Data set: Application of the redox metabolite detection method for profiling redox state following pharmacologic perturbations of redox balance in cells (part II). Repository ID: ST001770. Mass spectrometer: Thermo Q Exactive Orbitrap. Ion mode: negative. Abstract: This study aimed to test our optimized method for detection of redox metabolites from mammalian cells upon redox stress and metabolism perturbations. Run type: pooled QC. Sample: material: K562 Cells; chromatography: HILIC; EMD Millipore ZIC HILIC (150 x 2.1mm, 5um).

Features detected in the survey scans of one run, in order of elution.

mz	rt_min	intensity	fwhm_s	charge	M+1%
93.019	14.24	2.8e4	24	-	-
362.149	14.24	2.8e4	16	-	-
301.051	14.28	1.5e5	24	-	-
421.228	14.28	1.1e5	119	-	-
329.072	14.28	5.5e4	23	-	-
238.128	14.28	4.3e4	116	-	-
391.041	14.28	2.9e4	13	-	-
221.155	14.32	3.7e4	45	-	-
337.028	14.35	5.1e4	26	-	-
131.036	14.39	3.6e4	50	-	-
127.040	14.39	3.5e4	20	-	-
112.052	14.39	3.3e4	101	-	-
122.036	14.39	2.8e4	33	-	-
161.009	14.39	2.6e4	61	-	-
294.135	14.43	6.2e4	85	-	-
105.046	14.57	3.5e4	162	-	-
280.874	14.61	4.4e4	96	-	-
264.909	14.65	5.1e4	78	-	-
346.846	14.65	2.8e4	25	-	-
194.906	14.68	4.9e4	46	-	-
133.014	14.68	3.2e4	28	-	-
148.962	14.72	3.4e4	55	-	-
260.893	14.72	2.9e4	31	-	-
218.924	14.75	2.8e4	68	-	-
176.936	14.75	2.7e4	239	-	-
168.050	14.79	3.0e4	72	-	-
116.929	14.83	1.1e5	90	-	-
99.045	14.86	3.3e4	79	-	-
328.880	14.90	4.8e4	35	-	-
220.900	14.90	2.9e4	26	-	-
194.083	14.90	2.7e4	125	-	-
224.916	14.94	1.0e5	135	-	-
258.892	14.94	5.7e4	88	-	-
312.903	14.94	4.8e4	81	-	-
156.943	15.01	2.2e5	309	-	-
96.978	15.05	3.0e4	77	-	-
112.052	15.05	2.8e4	39	-	-
256.891	15.08	3.6e4	43	-	-
184.968	15.08	3.4e4	118	-	-
143.035	15.08	2.9e4	94	-	-
